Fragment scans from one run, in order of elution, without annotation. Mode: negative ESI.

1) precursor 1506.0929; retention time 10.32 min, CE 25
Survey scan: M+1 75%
       m/z  Rel. Int.
   303.234        100
   722.516         49
   253.218         29
   436.285         15
   672.495          8
   259.244          8
   728.565          5
   418.275          5
   702.554          4
   301.904          3
   227.203          3

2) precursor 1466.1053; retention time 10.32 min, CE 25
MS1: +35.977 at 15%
       m/z  Rel. Int.
   303.234        100
   722.516         42
   436.285         17
   329.249         12
   253.217          9
   748.528          8
   304.238          6
   259.245          6
   723.519          5
   418.276          4

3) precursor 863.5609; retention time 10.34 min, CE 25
       m/z  Rel. Int.
   863.569        100
   355.266         36
   356.269         35
   803.582         33
   241.012         28
   283.265         27
   281.250         23
   419.259         12
   152.995         12
   581.309         10
   255.235          7
   309.281          7
   464.316          7
   223.002          7
   465.323          6
    78.958          6
   311.276          5
   312.278          5
   297.039          4
   391.228          3
   553.273          3
   259.024          2
   329.249          2
   417.245          2
   446.307          2
   579.301          2
   599.316          2
   447.310          2
   257.229          1
   671.944          1
   242.959          1
   562.747          1
   356.320          1
   141.173          1

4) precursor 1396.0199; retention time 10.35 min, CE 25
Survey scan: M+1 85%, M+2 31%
       m/z  Rel. Int.
   303.234        100
   253.218         87
   722.516         49
   672.501         34
   436.282         20
   418.275          7
   259.244          5
   253.247          4
   227.201          4

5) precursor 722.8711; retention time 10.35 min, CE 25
       m/z  Rel. Int.
   303.234        100
   436.284         14
   304.237         12
   259.244          8
   418.274          4

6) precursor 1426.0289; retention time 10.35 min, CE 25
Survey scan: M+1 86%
       m/z  Rel. Int.
   303.234        100
   722.517         45
   267.235         31
   702.510         23
   253.219         13
   436.286         10
   255.234          9
   303.198          8
   259.243          8
   269.249          5
   281.249          5

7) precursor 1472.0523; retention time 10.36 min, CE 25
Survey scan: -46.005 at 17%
       m/z  Rel. Int.
   303.234        100
   329.250         54
   748.531         38
   722.517         33
   436.285         18
   418.273          6
   259.244          6
   285.260          5
   140.011          3
   462.301          3

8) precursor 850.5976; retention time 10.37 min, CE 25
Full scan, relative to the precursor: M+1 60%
       m/z  Rel. Int.
   329.250        100
   790.580         81
   327.234         65
   283.244         28
   480.347         20
   478.330         13
   462.337          6
   460.323          5
   285.259          4
   152.995          4
   410.726          4
   303.235          3
   361.407          3

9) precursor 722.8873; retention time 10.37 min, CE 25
       m/z  Rel. Int.
   303.234        100
   436.285         15
   304.237         12
   259.244          8
   418.275          4

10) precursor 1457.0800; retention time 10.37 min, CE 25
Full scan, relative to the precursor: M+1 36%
       m/z  Rel. Int.
   303.234        100
   304.238         31
   722.518         29
   723.520         28
   436.283         12
   253.218         12
   437.290          6
   259.245          4
   418.275          4
   672.501          3

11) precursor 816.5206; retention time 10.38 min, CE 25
       m/z  Rel. Int.
   255.234        100
   293.250         92
   756.559         71
   267.234         44
   281.249         43
   329.250         33
   279.234         27
   303.233         16
   748.530         16
   280.237         10
   269.250          6
   253.218          6
   168.043          5
   355.267          5
   241.218          4
   436.286          4
   480.312          4
   307.266          3
   224.069          3

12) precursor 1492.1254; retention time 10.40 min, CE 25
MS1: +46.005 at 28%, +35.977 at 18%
       m/z  Rel. Int.
   303.234        100
   329.250         89
   748.530         64
   722.524         19
   436.286         18
   301.901         11
   304.238          9
   462.302          8
   305.249          7
   259.243          7
   285.260          6
   327.234          6
   418.274          5
   611.124          5
   749.533          4
   816.109          4
   253.219          4
   473.700          4
   292.770          4
    78.958          4
    84.010          3

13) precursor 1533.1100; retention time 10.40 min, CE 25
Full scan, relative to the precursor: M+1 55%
       m/z  Rel. Int.
   303.234        100
   304.236         27
   722.509         23
   329.251         20
   723.519         18
   748.532         11
   253.218         10
   259.244         10
   436.286          9
   330.252          8
   729.558          8
   279.234          8
   749.555          7
    88.694          6
  1420.255          6
   728.553          6
   104.566          6
  1251.250          6
   216.091          6
   419.975          5
   168.008          5
   209.822          5
   310.758          5
   215.259          5
   140.042          5
   186.442          4

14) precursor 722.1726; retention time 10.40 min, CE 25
       m/z  Rel. Int.
   303.234        100
   436.284         16
   259.244          8
   418.274          4

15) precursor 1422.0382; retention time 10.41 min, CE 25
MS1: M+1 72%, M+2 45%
       m/z  Rel. Int.
   253.218        100
   303.233         65
   329.252         43
   748.531         32
   672.506         20
   436.284         19
   722.518         15
   698.520         11
   222.867          8

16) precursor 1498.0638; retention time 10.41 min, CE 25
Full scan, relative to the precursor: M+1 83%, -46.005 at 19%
       m/z  Rel. Int.
   329.250        100
   748.531         71
   303.234         68
   436.286         12
   462.301         11
   285.260          8
   418.275          7
   196.038          6
   253.217          5
    78.958          5
   255.233          5
   140.012          4
   259.245          4
   305.249          4
   281.249          3
   743.709          3
  1420.627          3
   441.517          3
   120.994          3

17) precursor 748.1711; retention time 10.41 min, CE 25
       m/z  Rel. Int.
   329.250        100
   303.234         69
   436.284         12
   462.301          9
   285.259          8
   241.218          8
   259.244          5
   418.274          5
   688.530          3
   444.291          3

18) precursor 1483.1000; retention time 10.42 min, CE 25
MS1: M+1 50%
       m/z  Rel. Int.
   303.234        100
   329.250         66
   749.535         44
   748.532         42
   304.238         31
   330.253         27
   723.519         17
   436.284         15
   722.515         14
   462.300          7
   259.244          7
   418.275          5
   255.234          5
   285.259          5
   437.288          5
    78.958          4
   241.218          3
   140.011          3

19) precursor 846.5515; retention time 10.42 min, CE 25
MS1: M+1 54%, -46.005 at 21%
       m/z  Rel. Int.
   112.985        100
   281.250         24
   357.282         19

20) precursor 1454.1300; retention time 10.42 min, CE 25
       m/z  Rel. Int.
   303.234        100
   722.519         35
   304.237         31
   723.521         30
   436.285         12
   329.250         11
   301.904          7
   748.530          6
   259.244          6
   255.234          5
   437.289          4
   330.248          4
   971.257          4
  1131.138          4
   633.808          3
   221.872          3
   206.218          3

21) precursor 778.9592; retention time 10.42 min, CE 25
       m/z  Rel. Int.
   255.234        100
   718.542         20
   256.237         11
   719.546          8
   227.202          4
   480.312          3

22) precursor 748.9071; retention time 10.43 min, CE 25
       m/z  Rel. Int.
   329.250        100
   303.234         80
   436.285         14
   330.253         13
   462.301         12
   304.237         10
   241.218         10
   285.260          7
   259.244          7
   418.275          6
   140.011          4
   444.292          4
   196.038          4
    78.958          3
   688.530          3

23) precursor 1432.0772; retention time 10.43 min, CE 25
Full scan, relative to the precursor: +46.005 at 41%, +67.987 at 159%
       m/z  Rel. Int.
   253.218        100
   698.517         25
   672.498         13
   462.304          4
   267.235          4

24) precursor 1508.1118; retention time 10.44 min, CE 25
       m/z  Rel. Int.
   329.250        100
   303.234         84
   748.532         83
   462.301         13
   436.284         13
   774.547          7
   255.234          6
   285.259          6
   259.243          5
   744.562          5
   688.536          5
   716.587          4
   715.583          4
    78.958          4
   418.275          4
   444.290          3
   281.250          3
   241.218          3

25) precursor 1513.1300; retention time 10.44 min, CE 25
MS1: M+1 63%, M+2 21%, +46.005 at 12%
       m/z  Rel. Int.
   255.234        100
   718.542         41
   719.546         39
   256.237         23
   303.235          9
   227.202          4
   269.251          4
   753.535          4
   779.561          3
   480.310          3
   304.237          3

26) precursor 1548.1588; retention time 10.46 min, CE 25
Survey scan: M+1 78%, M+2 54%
       m/z  Rel. Int.
   255.233        100
   281.249         62
   728.565         62
   279.233         61
   744.559         59
   253.219         19
   754.586         17
   718.546         16
   916.805         10
    83.484          9
  1285.231          9
    75.178          8
   114.336          8

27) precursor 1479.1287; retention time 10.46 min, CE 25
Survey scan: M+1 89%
       m/z  Rel. Int.
   303.234        100
   748.531         80
   329.250         68
   255.234         40
   281.250         15
   462.303         14
   715.584         12
   436.288          8
   450.655          8
   256.238          7
   749.529          7
   285.256          6
   267.236          6
   744.557          6
   745.564          5
   216.995          5

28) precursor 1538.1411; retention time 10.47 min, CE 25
       m/z  Rel. Int.
   255.234        100
   744.558         44
   718.542         41
   281.250         38
   480.312          5
   716.583          5
   717.587          4
   227.202          3

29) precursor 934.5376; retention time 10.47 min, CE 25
       m/z  Rel. Int.
   888.645        100
   174.956         80
    89.024         57
   101.024         42
   113.024         30
   119.034         26
   146.961         26
   179.056         25
   564.539         25
   726.596         20
   161.045         19
   143.034         16
   708.583         10
   283.266          7
   131.035          6
    85.028          5
   149.045          5
   308.298          5
    97.029          4
   163.856          4
   698.457          4
    87.008          4
   221.066          3
    83.013          3

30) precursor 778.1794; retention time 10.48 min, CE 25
       m/z  Rel. Int.
   255.234        100
   718.542         27
   480.312          4
   227.202          4

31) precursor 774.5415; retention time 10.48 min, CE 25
       m/z  Rel. Int.
   329.250        100
   267.234         29
   774.546         17
   714.547         14
   462.301         13
   281.250         10
   285.260          7
   253.217          6
   444.289          5
   241.219          4

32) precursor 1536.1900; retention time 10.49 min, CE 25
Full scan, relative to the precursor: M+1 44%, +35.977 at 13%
       m/z  Rel. Int.
   715.579        100
   716.582         92
   281.249         15
   329.250         14
   255.234         12
   168.043         12
   744.557         10
   330.254          9
    78.958          7
   745.560          7
   282.253          6
   775.556          6
   776.577          3

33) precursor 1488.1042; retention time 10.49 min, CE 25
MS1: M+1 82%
       m/z  Rel. Int.
   267.234        100
   281.250         66
   728.526         63
   478.297          5
   319.092          4
   140.012          4
   301.970          4
   196.038          4
    96.986          4
   144.898          3
   301.950          3

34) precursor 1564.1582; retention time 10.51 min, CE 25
       m/z  Rel. Int.
   281.250        100
   744.558         93
   255.234         57
   480.312          5
   804.580          4
   745.563          3

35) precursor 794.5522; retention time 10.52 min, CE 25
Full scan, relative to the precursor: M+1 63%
       m/z  Rel. Int.
   281.249        100
   255.234         40
   744.560         30
   305.250         21
   303.234          8
   480.312          5
   283.266          4

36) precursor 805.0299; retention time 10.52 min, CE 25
       m/z  Rel. Int.
   281.250        100
   255.234         51
   744.558         23
   282.253         21
   745.560         18
   256.237          9
   480.312          4

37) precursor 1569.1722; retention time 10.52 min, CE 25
       m/z  Rel. Int.
   282.253        100
   281.249         97
   746.565         63
   747.571         49
   255.234         46
   256.236         43
   748.568         37
   283.256         36
   745.558         32
   257.240         18
   744.554         16
   749.568         12
   301.955         11
   284.259          9
   258.242          7
   189.789          7
   790.904          7
   433.979          7
   427.814          6
   828.202          6
   247.402          6
   104.903          6
   127.088          6
   173.003          6
    76.361          6
    95.375          5
    84.135          5

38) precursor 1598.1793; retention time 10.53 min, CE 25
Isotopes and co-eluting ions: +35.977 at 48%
       m/z  Rel. Int.
   281.250        100
   778.579         69
   255.234         61
   305.250         58
   744.560         58
   301.219         17
   777.585         17
   477.403         13
   838.569         12
   301.854         12
   301.978         12
   303.236         11
   309.921         11
   663.626         11
   282.371         11
  1133.144         10
   100.887         10

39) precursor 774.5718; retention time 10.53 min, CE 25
       m/z  Rel. Int.
   329.250        100
   267.234         52
   714.548         23
   462.301         13
   281.249         11
   253.218         10
   285.260          8
   464.316          4
   444.289          4

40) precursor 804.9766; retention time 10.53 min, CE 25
       m/z  Rel. Int.
   281.250        100
   255.234         47
   744.558         29
   282.253         12
   745.562         10
   480.312          4
   256.238          4
   168.044          3

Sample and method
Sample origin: Homo sapiens
Mass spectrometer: ABI Sciex 6600 TripleTOF
Strain: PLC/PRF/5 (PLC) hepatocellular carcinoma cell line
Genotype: circLARP2 knockout
Material: Cultured cells
Sample: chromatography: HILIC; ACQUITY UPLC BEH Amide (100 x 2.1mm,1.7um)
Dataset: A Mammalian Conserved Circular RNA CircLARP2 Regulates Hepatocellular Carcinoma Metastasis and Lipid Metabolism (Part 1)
